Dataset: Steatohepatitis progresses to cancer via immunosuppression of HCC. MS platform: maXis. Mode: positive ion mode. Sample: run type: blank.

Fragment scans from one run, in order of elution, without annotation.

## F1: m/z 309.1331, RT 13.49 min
80.942 7
82.941 26
107.964 7
140.898 5
161.025 12
167.063 7
171.061 10
175.035 7
210.153 9
228.914 14
240.899 14
240.970 7
254.981 8
266.772 5
268.978 7
270.287 7
286.854 10
289.139 11
307.182 7
307.307 6
309.135 100

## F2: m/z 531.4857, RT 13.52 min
80.946 3
83.084 3
97.099 3
147.999 4
196.872 4
217.088 3
225.944 4
236.999 3
254.054 3
274.103 6
318.740 3
328.930 3
371.113 3
446.190 4
458.388 3
487.802 5
490.973 4
529.364 5
529.406 4
529.457 4
529.791 3
531.487 100

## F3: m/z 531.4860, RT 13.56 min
90.976 3
158.964 4
160.996 3
163.094 4
175.037 3
185.878 4
211.084 4
226.927 3
265.251 4
267.249 3
288.098 4
352.075 3
365.216 4
369.166 3
405.254 3
419.964 3
448.843 4
453.421 4
499.379 3
528.542 4
529.367 6
531.490 100

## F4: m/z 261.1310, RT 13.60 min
118.966 5
121.101 8
121.965 5
131.029 7
140.071 4
144.984 7
173.986 5
177.999 6
178.848 6
192.881 4
203.179 7
220.026 9
220.052 5
220.167 5
236.975 5
238.882 4
261.134 100

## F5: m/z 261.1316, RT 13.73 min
90.973 14
107.966 7
134.022 9
175.031 8
181.011 17
184.875 11
192.979 5
193.082 8
199.880 15
203.095 7
204.109 12
219.874 7
220.847 11
238.004 16
246.146 9
259.114 14
259.179 9
261.133 100

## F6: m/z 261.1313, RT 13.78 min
90.977 9
108.988 14
121.964 9
139.978 7
161.070 7
164.094 7
173.069 4
194.012 6
200.021 8
204.017 6
204.069 6
220.109 8
233.066 8
236.913 7
243.882 4
248.143 6
261.132 100

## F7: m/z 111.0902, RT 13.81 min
82.935 13
88.007 20
97.006 15
99.946 12
101.012 21
106.016 12
109.016 15
111.091 100

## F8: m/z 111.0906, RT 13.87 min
82.935 27
88.003 37
97.005 17
100.006 10
100.949 8
111.089 100

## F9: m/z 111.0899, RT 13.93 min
78.999 11
82.927 13
92.930 8
97.012 12
100.938 23
106.011 23
109.016 24
111.091 100

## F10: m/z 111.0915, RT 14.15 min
82.936 34
88.002 15
100.949 30
109.023 18
111.090 100

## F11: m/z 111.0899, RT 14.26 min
82.935 8
88.002 23
97.007 8
98.950 6
100.946 38
100.999 9
109.020 14
111.089 100

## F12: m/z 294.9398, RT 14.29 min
90.974 64
113.050 13
128.102 12
135.004 9
158.923 10
158.964 53
163.095 19
173.093 8
184.019 8
196.942 10
226.950 100
227.953 10
229.062 7
252.981 8
253.048 7
254.015 10
270.054 7
271.052 7
293.085 11
293.131 9
293.175 17
293.261 24

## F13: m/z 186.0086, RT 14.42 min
103.942 10
114.950 8
116.971 19
117.979 100
118.963 17
119.975 30
122.960 17
125.975 10
129.969 7
139.988 10
140.997 8
143.959 21
144.955 8
161.970 44
162.992 49
163.963 13
163.988 20
165.001 7
172.989 14
179.975 8
181.972 8
186.012 30

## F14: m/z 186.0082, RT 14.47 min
84.938 9
99.970 9
116.973 10
117.980 100
119.975 22
129.106 14
129.969 11
139.991 8
140.994 19
141.981 11
142.991 8
143.959 30
145.954 36
161.968 50
162.962 8
162.992 79
163.968 36
163.986 36
164.990 23
172.988 15
179.978 34
186.008 94

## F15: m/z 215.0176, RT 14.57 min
80.947 14
129.076 7
148.937 10
148.981 14
150.971 8
159.065 8
159.974 5
164.990 27
172.996 9
174.993 15
175.103 7
191.982 4
193.006 37
199.102 8
201.991 9
202.995 7
213.113 8
215.019 100

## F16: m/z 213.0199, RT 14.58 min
76.917 5
130.087 20
148.976 44
150.982 3
158.976 5
162.993 89
163.793 3
163.993 8
164.990 3
170.169 7
172.945 4
172.991 27
173.093 11
189.990 5
191.018 5
192.996 5
206.986 6
213.019 100

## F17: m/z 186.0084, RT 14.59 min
117.980 10
119.973 5
121.969 4
125.087 4
132.964 3
143.958 5
145.950 4
146.957 6
161.943 4
161.967 18
162.991 100
163.964 4
163.996 3
164.989 14
172.985 13
174.983 9
179.975 7
180.980 4
186.009 43

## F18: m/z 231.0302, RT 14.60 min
90.973 3
130.975 2
148.977 71
149.978 3
150.975 6
158.970 8
171.992 100
172.997 10
173.990 6
181.001 8
189.017 3
189.113 3
190.003 5
191.001 2
231.031 26

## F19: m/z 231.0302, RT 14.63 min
148.977 54
149.977 2
150.974 11
158.974 10
171.993 100
172.995 6
173.990 10
181.003 5
189.020 3
190.005 4
231.030 28

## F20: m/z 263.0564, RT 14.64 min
95.056 4
121.965 33
123.962 6
131.962 11
139.980 5
144.980 52
146.980 14
161.999 4
162.944 4
162.991 12
164.122 4
181.003 100
183.002 20
187.888 4
190.998 11
192.002 6
192.997 4
204.019 84
205.024 4
206.018 16
245.158 5
263.056 41

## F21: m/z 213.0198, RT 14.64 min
97.083 1
97.097 1
130.084 4
148.978 15
150.973 3
158.975 4
162.993 53
164.990 8
170.189 1
171.993 1
172.988 17
191.025 6
198.107 1
204.020 1
213.020 100

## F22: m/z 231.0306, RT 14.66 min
121.965 5
148.976 85
149.978 5
150.976 24
158.973 17
160.973 4
171.992 100
172.995 11
173.993 12
181.003 4
183.001 5
184.887 3
189.017 3
189.118 5
190.003 3
214.119 2
231.033 43

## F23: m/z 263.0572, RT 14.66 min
80.948 5
121.966 19
123.963 6
128.946 7
132.964 8
138.987 8
144.980 57
146.980 9
161.098 8
162.992 15
181.003 66
183.002 7
191.002 33
194.009 7
202.065 6
204.018 100
206.020 24
206.999 5
220.151 6
222.035 9
239.910 7
250.132 6

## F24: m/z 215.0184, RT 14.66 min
80.946 41
90.975 18
121.964 10
148.974 9
150.976 47
160.978 35
162.992 35
164.989 93
166.979 19
172.984 12
174.942 11
174.989 24
191.031 16
193.007 37
196.988 8
199.092 13
202.996 25
215.019 100

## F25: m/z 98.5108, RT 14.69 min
77.996 6
86.003 5
87.002 100
88.004 13
90.945 6
95.010 5
96.008 83
97.008 24

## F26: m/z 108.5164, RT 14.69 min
76.999 18
77.995 15
80.937 8
85.990 6
86.006 29
87.004 100
89.008 10
90.901 3
90.944 8
95.011 40
96.008 57
97.953 5
98.011 27
98.950 14
98.982 3
99.947 5
105.008 11
106.017 8

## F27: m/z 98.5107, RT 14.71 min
77.997 14
82.994 3
86.004 3
87.002 100
88.002 7
90.945 5
95.008 5
96.008 82
97.008 29

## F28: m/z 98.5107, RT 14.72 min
77.996 14
78.995 3
86.006 5
87.003 100
88.003 10
90.945 5
95.007 4
96.008 94
97.008 23

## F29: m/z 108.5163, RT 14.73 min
77.997 24
80.927 5
81.934 3
82.001 3
86.004 35
87.002 100
88.002 5
90.947 5
91.027 3
95.009 15
96.007 72
97.007 3
97.952 8
98.013 11
98.947 2
99.015 3
99.947 19
100.111 3
104.017 3
105.017 3
106.917 3
106.964 4

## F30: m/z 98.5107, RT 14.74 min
77.997 9
86.005 5
87.003 100
88.003 7
90.946 4
95.009 5
96.008 72
97.008 12

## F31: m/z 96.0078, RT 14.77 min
81.032 8
82.014 11
87.001 7
88.023 10
91.999 22
92.998 100
93.116 14
93.999 7

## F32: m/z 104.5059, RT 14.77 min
75.943 10
81.015 13
83.015 15
90.018 48
91.955 10
91.998 100
92.091 7
92.997 24
93.955 24
97.008 12
99.023 44
99.853 15
100.011 19
100.115 6
101.006 55
102.002 47
102.030 8

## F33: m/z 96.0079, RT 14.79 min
77.994 9
85.006 16
86.004 13
87.000 47
87.025 8
91.997 7
92.997 100
96.006 20

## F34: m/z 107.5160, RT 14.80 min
75.007 73
77.000 65
77.996 44
78.996 49
84.058 55
86.004 93
93.019 44
95.010 100
97.950 100

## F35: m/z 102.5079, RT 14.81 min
79.016 59
88.022 100
90.999 4
91.996 2
97.003 2
97.027 56
100.030 4

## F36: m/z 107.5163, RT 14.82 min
77.001 21
84.013 33
85.018 23
85.049 14
87.006 20
88.950 14
93.018 100
95.014 21
104.038 25

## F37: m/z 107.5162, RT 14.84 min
77.997 24
84.013 44
86.011 11
86.974 21
87.004 26
89.938 11
93.020 100
95.010 70
97.004 17
98.948 17
105.030 7

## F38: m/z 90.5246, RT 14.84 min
77.998 8
87.002 100
88.003 6
88.022 9

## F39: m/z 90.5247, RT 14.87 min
77.997 7
82.996 3
87.002 100
88.003 3
88.022 8

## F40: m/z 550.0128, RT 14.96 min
115.960 9
133.969 9
204.944 3
477.150 3
491.859 3
503.819 3
525.996 9
526.509 8
526.994 100
527.493 33
527.999 16
531.520 3
537.498 5
538.421 3
538.500 98
539.000 17
539.503 23
539.995 9
540.491 3
540.526 4
541.500 3
542.484 3

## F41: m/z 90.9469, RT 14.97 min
77.995 9
79.006 5
81.937 7
82.997 4
87.003 100
87.944 3
87.985 5
88.006 6
88.023 24
88.955 9
89.000 9
90.947 28

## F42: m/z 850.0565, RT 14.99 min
245.939 7
256.963 8
299.928 13
315.943 7
359.946 9
433.780 7
451.955 11
460.994 7
471.946 7
496.300 8
544.956 8
572.184 8
583.982 15
635.980 9
675.978 31
693.990 8
743.040 7
776.639 9
786.561 8
808.003 100
808.998 19
850.055 73

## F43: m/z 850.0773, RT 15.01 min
171.990 5
183.950 5
212.918 8
236.955 6
247.938 6
261.953 5
320.912 7
431.960 6
451.950 10
452.949 10
484.266 5
519.144 5
543.958 15
563.980 5
582.594 5
646.366 5
675.984 24
688.569 5
694.010 7
794.803 6
808.001 100
809.002 15

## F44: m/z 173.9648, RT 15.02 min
89.939 14
90.903 21
90.947 100
100.943 16
108.958 15
113.965 21
116.928 10
125.964 13
129.996 14
131.952 24
132.007 13
132.960 12
139.022 13
142.954 15
148.974 12
149.962 65
150.016 29
150.969 47
155.975 29
158.003 10
166.983 11
167.973 79
